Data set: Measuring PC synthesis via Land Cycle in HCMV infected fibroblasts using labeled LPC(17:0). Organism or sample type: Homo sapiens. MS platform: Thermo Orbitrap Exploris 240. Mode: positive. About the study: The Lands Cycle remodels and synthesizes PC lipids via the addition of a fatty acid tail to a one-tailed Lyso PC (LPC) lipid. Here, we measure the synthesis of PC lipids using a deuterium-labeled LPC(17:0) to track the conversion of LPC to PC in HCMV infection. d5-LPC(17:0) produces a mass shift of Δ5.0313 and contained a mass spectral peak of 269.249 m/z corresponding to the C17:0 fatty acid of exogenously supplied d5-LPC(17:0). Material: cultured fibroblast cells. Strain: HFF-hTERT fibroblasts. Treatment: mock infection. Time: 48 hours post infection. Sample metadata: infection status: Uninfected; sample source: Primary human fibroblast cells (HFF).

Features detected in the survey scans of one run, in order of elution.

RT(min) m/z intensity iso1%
7.05 911.5623 3.2e6 51
7.05 887.5611 9.5e5 -
7.07 732.5533 7.2e8 45
7.07 906.6063 2.1e7 51
7.07 629.5499 6.9e6 65
7.07 889.5797 6.5e6 56
7.07 882.6057 4.3e6 64
7.07 518.4930 3.8e6 34
7.07 605.5498 3.4e6 42
7.07 1466.9096 2.6e6 60
7.08 788.5441 3.3e6 52
7.08 836.5438 3.2e6 32
7.08 794.5699 2.4e6 54
7.08 865.5794 2.1e6 50
7.08 1483.9353 1.5e6 99
7.08 1448.0695 1.3e6 93
7.08 776.5439 9.1e5 -
7.10 1237.8131 3.7e6 63
7.10 786.5037 1.5e6 -
7.11 716.5224 5.3e7 41
7.11 770.5692 6.1e6 48
7.11 738.5044 3.8e6 52
7.11 932.6221 1.4e6 82
7.11 369.3515 1.1e6 -
7.11 512.5040 9.8e5 -
7.12 764.5220 2.0e7 54
7.12 678.5068 1.0e6 -
7.13 806.5692 2.5e7 53
7.13 1491.1196 1.9e6 54
7.13 838.5593 1.6e6 67
7.13 575.5033 1.3e6 59
7.13 1522.0852 9.1e5 81
7.14 758.5691 5.5e8 47
7.14 720.5538 7.0e7 46
7.14 1474.0849 9.7e5 111
7.15 762.5022 2.0e6 -
7.15 536.5034 1.8e6 49
7.15 1498.0827 1.0e6 105
7.16 740.5223 2.3e7 51
7.16 1263.8296 1.7e7 77
7.16 722.5122 1.2e7 53
7.16 814.5589 3.5e6 43
7.16 1285.8120 2.3e6 87
7.17 782.5692 6.8e7 51
7.17 1490.1157 1.9e6 -
7.17 920.6213 1.5e6 44
7.17 631.5659 1.0e6 -
7.18 780.5513 1.4e7 47
7.18 1516.1310 2.5e6 75
7.18 506.4933 1.4e6 -
7.18 744.4937 1.1e6 -
7.18 891.5958 1.1e6 -
7.18 507.4966 1.0e6 -
7.18 1540.1307 1.0e6 74
7.19 804.5508 2.1e6 55
7.20 812.5185 1.1e6 54
7.21 790.5368 8.6e6 52
7.21 691.5470 1.5e6 -
7.22 909.6257 1.0e6 -
7.23 704.5227 4.4e6 41
7.24 832.5848 1.4e7 48
7.24 690.5433 3.2e6 -
7.24 719.6062 2.2e6 43
7.26 766.5380 2.3e7 53
7.26 692.5588 4.6e6 40
7.26 788.5191 4.1e6 52
7.27 536.1652 3.7e7 47
7.27 519.1386 3.6e6 51
7.27 415.0367 1.0e6 25
7.28 503.1074 6.5e6 42
7.28 299.0617 1.7e6 -
7.30 746.5693 1.1e8 48
7.30 731.6062 3.1e7 45
7.30 674.5119 3.3e6 39
7.31 812.5427 3.5e6 53
7.31 769.5545 2.5e6 -
7.31 830.5668 2.4e6 53
7.31 753.5879 1.9e6 41
7.32 784.5848 1.0e8 48
7.32 808.5848 5.8e7 53
7.32 790.5590 1.7e7 44
7.32 796.5849 7.2e6 47
7.32 742.5380 7.2e6 43
7.32 670.5979 1.1e6 28
7.32 1106.7556 9.8e5 57
7.33 730.5382 6.2e6 46
7.33 793.5583 2.3e6 -
7.33 820.5844 1.1e6 56
7.35 778.5371 9.4e5 38
7.36 642.5665 1.3e7 42
7.36 397.3312 1.1e7 24
7.36 716.5590 1.0e7 40
7.36 369.2999 4.6e6 25
7.36 792.5569 3.4e6 -
7.36 692.5228 3.1e6 44
7.36 563.4281 3.0e6 37
7.36 628.5509 2.4e6 50
7.36 794.5671 2.2e6 55
7.36 600.5197 1.7e6 34
7.36 425.3626 1.3e6 26
7.36 840.5744 9.9e5 70
7.37 772.5848 5.9e7 -
7.37 558.4727 2.0e7 35
7.37 794.6261 3.7e6 58
7.37 1483.0929 9.9e5 -
7.38 748.5276 2.9e7 47
7.38 756.5514 1.1e7 49
7.38 770.5096 5.1e6 55
7.41 734.5691 3.5e8 46
7.41 773.5882 2.7e7 29
7.41 718.5743 1.6e7 52
7.41 834.6005 1.0e7 51
7.41 757.6212 1.9e6 -
7.41 1482.0864 1.3e6 -
7.41 1468.1307 1.2e6 78
7.41 934.6373 9.5e5 51
7.42 538.5192 1.6e7 37
7.42 746.5097 5.1e6 49
7.42 639.6399 3.5e6 52
7.42 560.5009 3.0e6 53
7.42 700.5279 2.6e6 -
7.42 1458.0895 2.1e6 70
7.42 742.5734 2.0e6 -
7.42 721.6450 1.8e6 58
7.42 502.4985 1.8e6 33
7.42 564.5156 1.5e6 -
7.42 816.5745 1.3e6 -
7.43 724.5276 4.9e7 45
7.43 520.5086 3.1e7 37
7.43 1448.0474 1.1e6 117
7.44 1508.1003 2.1e6 71
7.44 704.5578 1.8e6 55
7.44 1320.0796 1.1e6 119
7.45 733.6212 5.6e6 -
7.45 766.5742 5.5e6 56
7.45 1132.7707 1.6e6 75
7.45 1452.1025 1.1e6 -
7.45 1468.9260 9.1e5 113
7.46 1484.1049 4.4e6 103
7.46 1436.0694 2.7e6 91
7.46 577.5187 2.4e6 51
7.46 1442.0573 1.7e6 117
7.46 701.5306 1.5e6 -
7.46 743.5775 1.1e6 -
7.46 1542.1453 9.2e5 -
7.47 718.5381 6.3e7 45
7.47 740.5202 4.2e6 45
7.47 763.6264 2.3e6 -
7.47 783.0679 1.6e6 -
7.47 819.6593 9.0e5 -
7.48 760.5847 1.4e9 47
7.48 1520.1627 2.4e7 101
7.48 774.5429 1.2e7 51
7.48 1478.1150 9.3e6 80
7.48 663.4536 8.9e6 48
7.48 1494.1472 4.2e6 78
7.48 764.5720 2.3e6 53
7.48 1544.1623 2.0e6 95
7.48 706.5735 2.0e6 -
7.48 712.5283 1.3e6 -
7.48 798.5397 1.1e6 -
7.48 1453.1036 1.0e6 -
7.48 796.5253 9.3e5 -
7.49 782.5670 2.6e7 50
7.49 1500.0956 2.8e6 81
7.49 1534.1161 2.8e6 76
7.49 822.6007 2.1e6 -
7.49 680.4798 2.0e6 54
7.49 1570.1779 1.5e6 98
7.49 1543.1489 1.3e6 -
7.49 820.6415 9.9e5 -
7.49 1468.0740 9.8e5 -
7.50 771.5751 2.0e6 103
7.52 768.5887 5.3e6 45
7.52 744.5889 5.3e6 51
7.52 707.5776 1.1e6 -
7.52 750.5432 3.4e7 48
7.52 1510.1206 4.9e6 104
7.52 772.5252 2.6e6 38
7.52 688.5278 1.1e6 -
7.54 1265.8454 8.3e6 79
7.54 1359.8484 2.1e6 89
7.54 783.6372 1.3e6 -
7.54 823.6037 1.3e6 -
7.54 1354.8941 1.2e6 57
7.54 1507.1452 9.2e5 -
7.55 748.5853 1.7e7 44
7.55 1337.8657 3.0e6 86
7.55 1287.8282 1.4e6 98
7.55 804.6214 1.1e6 -
7.56 792.5898 3.6e6 52
7.56 799.6034 3.3e6 -
7.56 818.6063 2.2e6 74
7.56 730.5738 1.5e6 38
7.56 565.5664 1.5e6 -
7.57 744.5539 8.8e7 42
7.57 766.5358 5.8e6 48
7.57 1504.1307 5.1e6 104
7.57 603.5347 2.3e6 38
7.57 1291.8630 1.5e6 74
